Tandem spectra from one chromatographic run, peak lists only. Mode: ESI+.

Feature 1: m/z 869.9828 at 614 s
<pre>
* 88.1126 -> 952
* 89.1180 -> 354
* 184.0759 -> 152
* 239.2388 -> 69
* 250.2564 -> 71
* 535.4798 -> 104
* 537.4944 -> 999
* 547.4756 -> 158
* 549.4738 -> 315
* 549.4903 -> 105
* 551.5037 -> 105
* 552.4919 -> 264
* 561.4925 -> 718
* 561.5190 -> 106
* 563.5023 -> 160
* 570.5739 -> 161
* 572.4820 -> 107
* 572.5835 -> 265
* 575.4861 -> 208
* 575.5231 -> 296
* 577.5333 -> 54
* 582.5302 -> 54
* 582.5676 -> 54
* 589.4968 -> 163
* 589.5195 -> 409
* 589.5397 -> 54
* 589.6253 -> 218
* 597.4939 -> 219
* 598.5784 -> 55
* 599.4980 -> 220
* 782.5233 -> 126
* 782.5697 -> 717
* 782.6042 -> 188
* 851.7520 -> 196
* 852.7441 -> 262
* 852.8088 -> 262
</pre>

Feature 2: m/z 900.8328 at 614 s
<pre>
* 261.2205 -> 31
* 263.2365 -> 36
* 339.2882 -> 36
* 340.2947 -> 32
* 575.5033 -> 60
* 576.5071 -> 105
* 577.5114 -> 135
* 598.4910 -> 58
* 599.5023 -> 307
* 600.5067 -> 760
* 601.5114 -> 960
* 602.5221 -> 832
* 603.5256 -> 924
* 604.5390 -> 312
* 605.5413 -> 344
* 625.5201 -> 33
* 626.5238 -> 133
* 627.5268 -> 180
* 865.7560 -> 125
* 883.7658 -> 999
* 897.9001 -> 38
</pre>

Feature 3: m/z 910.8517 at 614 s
<pre>
* 203.1792 -> 43
* 262.2530 -> 70
* 264.2691 -> 32
* 269.2264 -> 49
* 287.2381 -> 73
* 327.2914 -> 40
* 337.2737 -> 36
* 339.2903 -> 49
* 563.5029 -> 110
* 577.5192 -> 181
* 587.5046 -> 34
* 589.5194 -> 999
* 591.5355 -> 132
* 601.5160 -> 59
* 611.5027 -> 239
* 612.6084 -> 116
* 613.5187 -> 195
* 623.5042 -> 228
* 625.5193 -> 147
* 630.6183 -> 36
* 637.5196 -> 129
* 651.5355 -> 49
* 892.8488 -> 624
* 893.7588 -> 418
</pre>

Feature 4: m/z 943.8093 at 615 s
<pre>
* 88.1138 -> 999
* 89.1170 -> 99
* 100.1142 -> 45
* 632.5704 -> 33
</pre>

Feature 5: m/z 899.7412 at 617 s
<pre>
* 203.1790 -> 47
* 261.2212 -> 36
* 269.2256 -> 57
* 287.2364 -> 90
* 288.2398 -> 49
* 313.2731 -> 91
* 314.2763 -> 48
* 337.2735 -> 34
* 339.2887 -> 100
* 340.2924 -> 63
* 550.4896 -> 44
* 551.5032 -> 50
* 552.5056 -> 81
* 575.5018 -> 193
* 576.5058 -> 333
* 577.5180 -> 627
* 578.5208 -> 999
* 597.4858 -> 81
* 598.4904 -> 173
* 599.5023 -> 394
* 600.5055 -> 754
* 601.5177 -> 335
* 602.5204 -> 656
* 603.5340 -> 229
* 604.5371 -> 469
* 625.5176 -> 275
* 626.5208 -> 610
* 628.5381 -> 55
* 864.7513 -> 115
* 881.8466 -> 36
* 882.7601 -> 928
* 896.9058 -> 36
</pre>

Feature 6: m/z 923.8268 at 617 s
<pre>
* 293.2247 -> 36
* 311.2375 -> 68
* 312.2403 -> 40
* 313.2727 -> 34
* 575.5029 -> 43
* 576.5096 -> 62
* 577.5162 -> 654
* 578.5219 -> 999
* 601.5160 -> 44
* 602.5209 -> 101
* 604.5369 -> 32
* 623.5029 -> 119
* 624.5062 -> 271
* 625.5190 -> 34
* 626.5237 -> 58
* 649.5161 -> 130
* 650.5201 -> 308
* 905.8499 -> 129
* 906.7602 -> 299
</pre>

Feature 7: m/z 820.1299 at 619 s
<pre>
* 521.4540 -> 513
* 523.4610 -> 309
* 523.4889 -> 360
* 547.4675 -> 999
* 551.4995 -> 211
* 575.5054 -> 647
* 577.5374 -> 216
</pre>

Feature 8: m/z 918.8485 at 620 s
<pre>
* 88.1137 -> 493
* 613.8889 -> 160
* 614.8937 -> 152
* 918.8427 -> 999
</pre>

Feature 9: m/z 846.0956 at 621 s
<pre>
* 265.2715 -> 97
* 547.4839 -> 255
* 549.4800 -> 465
* 551.5145 -> 70
* 573.4847 -> 748
* 575.5024 -> 999
* 601.5214 -> 292
* 758.5550 -> 410
* 758.5797 -> 546
* 828.8281 -> 257
</pre>

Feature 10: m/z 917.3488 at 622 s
<pre>
* 611.8804 -> 177
* 612.8845 -> 974
* 613.8915 -> 746
* 614.8963 -> 113
* 917.3438 -> 999
</pre>

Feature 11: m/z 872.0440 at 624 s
<pre>
* 184.0669 -> 130
* 184.0804 -> 43
* 250.2486 -> 354
* 572.5456 -> 153
* 572.5709 -> 383
* 572.5989 -> 230
* 574.4925 -> 690
* 574.5826 -> 614
* 575.5011 -> 307
* 576.4844 -> 154
* 576.5120 -> 999
* 577.5129 -> 923
* 598.4875 -> 604
* 598.5968 -> 157
* 599.5036 -> 392
* 599.5244 -> 235
* 784.5919 -> 941
</pre>

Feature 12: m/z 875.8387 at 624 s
<pre>
* 263.2374 -> 67
* 264.2410 -> 36
* 265.2533 -> 31
* 313.2743 -> 44
* 339.2905 -> 38
* 552.5068 -> 44
* 573.4883 -> 49
* 574.4907 -> 101
* 575.5015 -> 647
* 576.5045 -> 873
* 577.5164 -> 632
* 578.5195 -> 869
* 579.5331 -> 31
* 580.5367 -> 59
* 601.5167 -> 619
* 602.5203 -> 999
* 603.5358 -> 127
* 604.5355 -> 213
* 840.7501 -> 73
* 858.7606 -> 408
* 872.9827 -> 37
</pre>

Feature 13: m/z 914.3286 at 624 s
<pre>
* 608.8623 -> 39
* 609.8663 -> 359
* 610.8721 -> 401
* 611.8785 -> 321
* 612.8842 -> 167
* 613.8895 -> 76
* 895.8649 -> 12
* 914.3258 -> 999
</pre>

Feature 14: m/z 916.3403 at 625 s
<pre>
* 610.8733 -> 65
* 611.8791 -> 628
* 612.8860 -> 560
* 613.8915 -> 251
* 614.8958 -> 27
* 916.3387 -> 999
</pre>

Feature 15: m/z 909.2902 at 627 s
<pre>
* 88.1103 -> 50
* 102.1291 -> 110
* 601.5231 -> 31
* 604.8185 -> 41
* 604.8413 -> 62
* 605.5540 -> 41
* 605.8411 -> 109
* 606.8509 -> 107
* 607.8615 -> 124
* 608.8517 -> 184
* 609.8608 -> 104
* 610.8748 -> 135
* 625.5190 -> 126
* 627.5198 -> 21
* 808.6165 -> 48
* 905.7591 -> 554
* 905.8013 -> 38
* 909.2935 -> 999
</pre>

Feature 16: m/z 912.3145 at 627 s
<pre>
* 203.1797 -> 62
* 264.2670 -> 97
* 269.2290 -> 47
* 287.2417 -> 75
* 327.2897 -> 43
* 339.2881 -> 32
* 565.5181 -> 85
* 589.5193 -> 71
* 591.5334 -> 862
* 599.5052 -> 48
* 607.8555 -> 172
* 608.8578 -> 199
* 609.8624 -> 196
* 610.8715 -> 156
* 611.4956 -> 35
* 611.8836 -> 88
* 612.8904 -> 59
* 613.5186 -> 178
* 614.6194 -> 113
* 615.5234 -> 66
* 625.5145 -> 177
* 627.5448 -> 29
* 630.6119 -> 42
* 632.6377 -> 33
* 639.5289 -> 56
* 894.8636 -> 859
* 895.7736 -> 218
* 912.3142 -> 999
</pre>

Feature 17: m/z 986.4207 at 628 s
<pre>
* 88.1116 -> 126
* 89.1140 -> 11
* 102.1291 -> 196
* 103.1331 -> 36
* 116.1449 -> 305
* 130.1571 -> 14
* 895.8696 -> 25
* 968.9037 -> 20
* 986.4119 -> 999
</pre>

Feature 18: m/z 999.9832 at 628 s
<pre>
* 88.1137 -> 174
* 89.1157 -> 28
* 102.1286 -> 31
* 116.1448 -> 246
* 117.1457 -> 38
* 129.1037 -> 8
* 264.2693 -> 9
* 628.5455 -> 9
* 630.6112 -> 13
* 632.6392 -> 22
* 652.5507 -> 15
* 652.5685 -> 11
* 678.5641 -> 16
* 678.5992 -> 11
* 882.8475 -> 16
* 893.7534 -> 21
* 894.8554 -> 89
* 912.8668 -> 44
* 939.7538 -> 16
* 981.9286 -> 13
* 982.7833 -> 8
* 996.7874 -> 11
* 999.9766 -> 999
</pre>

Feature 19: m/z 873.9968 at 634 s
<pre>
* 184.0729 -> 82
* 239.2406 -> 43
* 252.2729 -> 39
* 263.2297 -> 65
* 549.4995 -> 45
* 551.4993 -> 186
* 573.4744 -> 58
* 573.4938 -> 66
* 574.4852 -> 131
* 574.5010 -> 47
* 574.6022 -> 79
* 575.5003 -> 566
* 576.5057 -> 999
* 576.5942 -> 48
* 576.6318 -> 38
* 577.5156 -> 408
* 578.5166 -> 162
* 594.6320 -> 31
* 599.5074 -> 306
* 600.5072 -> 704
* 601.5090 -> 107
* 601.5388 -> 52
* 602.5231 -> 139
* 603.5403 -> 31
* 616.6353 -> 32
* 758.5695 -> 197
* 786.5425 -> 45
* 786.5968 -> 299
* 856.7391 -> 357
* 856.7800 -> 47
* 856.8553 -> 191
</pre>

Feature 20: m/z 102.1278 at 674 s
<pre>
* 57.0738 -> 19
* 58.0686 -> 484
* 60.0484 -> 394
* 60.0845 -> 212
* 72.0832 -> 98
* 74.0990 -> 310
* 102.1294 -> 999
</pre>

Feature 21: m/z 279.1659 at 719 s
<pre>
* 88.1125 -> 380
* 98.9760 -> 467
* 121.0286 -> 43
* 149.0225 -> 999
* 158.9963 -> 382
* 159.0327 -> 225
* 173.0520 -> 36
* 201.0462 -> 375
* 205.0856 -> 104
* 219.0179 -> 44
* 219.0540 -> 142
* 219.0901 -> 51
</pre>

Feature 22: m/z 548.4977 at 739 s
<pre>
* 107.0494 -> 161
* 149.0596 -> 387
* 163.1110 -> 53
* 167.0695 -> 212
* 205.1205 -> 31
* 219.1722 -> 36
* 419.3522 -> 874
* 475.4136 -> 999
* 531.4050 -> 31
* 531.4766 -> 127
* 548.5029 -> 902
</pre>

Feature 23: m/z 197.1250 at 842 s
<pre>
* 57.0722 -> 57
* 67.0524 -> 26
* 69.9623 -> 61
* 70.9642 -> 20
* 71.9415 -> 50
* 74.0991 -> 49
* 80.9488 -> 55
* 84.0819 -> 18
* 88.1135 -> 231
* 91.0579 -> 19
* 95.0873 -> 42
* 111.9864 -> 23
* 112.0516 -> 56
* 113.0349 -> 348
* 113.0585 -> 21
* 113.0748 -> 42
* 113.9512 -> 406
* 114.0905 -> 25
* 114.9537 -> 148
* 115.0846 -> 42
* 123.0784 -> 28
* 133.1004 -> 18
* 137.0744 -> 37
* 137.1062 -> 30
* 141.0902 -> 178
* 151.1163 -> 24
* 154.9777 -> 226
* 155.0816 -> 368
* 155.1180 -> 209
* 155.9790 -> 401
* 161.1320 -> 25
* 179.1075 -> 90
* 179.1442 -> 21
* 180.1021 -> 32
* 180.1093 -> 32
* 197.1285 -> 999
</pre>

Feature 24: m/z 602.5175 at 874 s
<pre>
* 88.1134 -> 520
* 416.2607 -> 35
* 417.2562 -> 57
* 537.2587 -> 19
* 602.5143 -> 999
</pre>

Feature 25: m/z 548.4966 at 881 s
<pre>
* 88.1125 -> 31
* 107.0496 -> 152
* 149.0596 -> 390
* 163.1125 -> 50
* 167.0701 -> 197
* 205.1210 -> 33
* 419.3521 -> 827
* 475.4147 -> 999
* 531.4734 -> 140
* 548.5040 -> 926
</pre>

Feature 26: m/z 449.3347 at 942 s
<pre>
* 59.0632 -> 465
* 88.1140 -> 18
* 449.3409 -> 999
</pre>

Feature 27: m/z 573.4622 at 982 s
<pre>
* 59.0634 -> 210
* 88.1141 -> 18
* 413.2657 -> 11
* 513.1876 -> 21
* 556.3329 -> 6
* 573.4642 -> 999
</pre>

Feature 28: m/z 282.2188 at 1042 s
<pre>
* 59.0522 -> 28
* 73.0301 -> 28
* 84.0820 -> 63
* 88.1141 -> 231
* 101.9498 -> 33
* 102.9707 -> 31
* 132.1380 -> 23
* 134.0983 -> 42
* 139.0140 -> 61
* 139.0841 -> 28
* 159.0335 -> 22
* 162.0064 -> 125
* 180.9784 -> 713
* 181.0608 -> 50
* 181.0964 -> 45
* 181.1323 -> 42
* 183.1467 -> 34
* 198.1328 -> 24
* 199.1463 -> 140
* 222.0092 -> 80
* 222.0685 -> 48
* 223.1074 -> 56
* 223.1470 -> 48
* 240.1363 -> 54
* 240.1642 -> 25
* 240.9948 -> 35
* 241.0336 -> 62
* 247.1199 -> 72
* 247.1591 -> 51
* 264.2091 -> 24
* 265.1347 -> 77
* 265.1715 -> 162
* 265.2122 -> 59
* 282.2186 -> 999
</pre>

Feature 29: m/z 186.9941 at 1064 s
<pre>
* 81.0713 -> 31
* 104.9928 -> 999
* 123.0808 -> 56
* 127.9557 -> 272
* 145.0973 -> 129
* 145.9636 -> 56
* 169.0853 -> 74
* 169.9672 -> 346
* 186.9945 -> 611
</pre>

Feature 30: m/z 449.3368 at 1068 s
<pre>
* 59.0634 -> 487
* 368.3428 -> 15
* 407.1890 -> 24
* 449.3381 -> 999
</pre>

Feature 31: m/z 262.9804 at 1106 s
<pre>
* 82.9988 -> 218
* 98.9757 -> 36
* 100.9723 -> 22
* 101.0095 -> 308
* 101.9515 -> 26
* 101.9709 -> 42
* 102.9673 -> 22
* 104.9932 -> 426
* 109.0648 -> 23
* 111.0021 -> 18
* 119.0212 -> 36
* 139.0423 -> 34
* 142.9292 -> 19
* 142.9806 -> 28
* 143.0182 -> 458
* 143.0551 -> 322
* 159.0318 -> 33
* 161.0288 -> 38
* 161.9742 -> 18
* 162.0038 -> 92
* 164.9243 -> 22
* 174.9017 -> 23
* 179.0436 -> 23
* 179.0592 -> 31
* 180.9759 -> 217
* 203.0398 -> 221
* 203.0777 -> 367
* 203.1103 -> 226
* 204.9395 -> 27
* 204.9958 -> 37
* 218.8945 -> 30
* 221.0737 -> 30
* 221.1017 -> 19
* 222.0341 -> 39
* 227.0058 -> 39
* 262.9811 -> 999
</pre>

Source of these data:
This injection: run type: pooled QC; method: positive mode
Data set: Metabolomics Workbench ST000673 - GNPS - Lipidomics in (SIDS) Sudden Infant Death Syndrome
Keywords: Metabolomics Workbench, ST000673, MS analysis
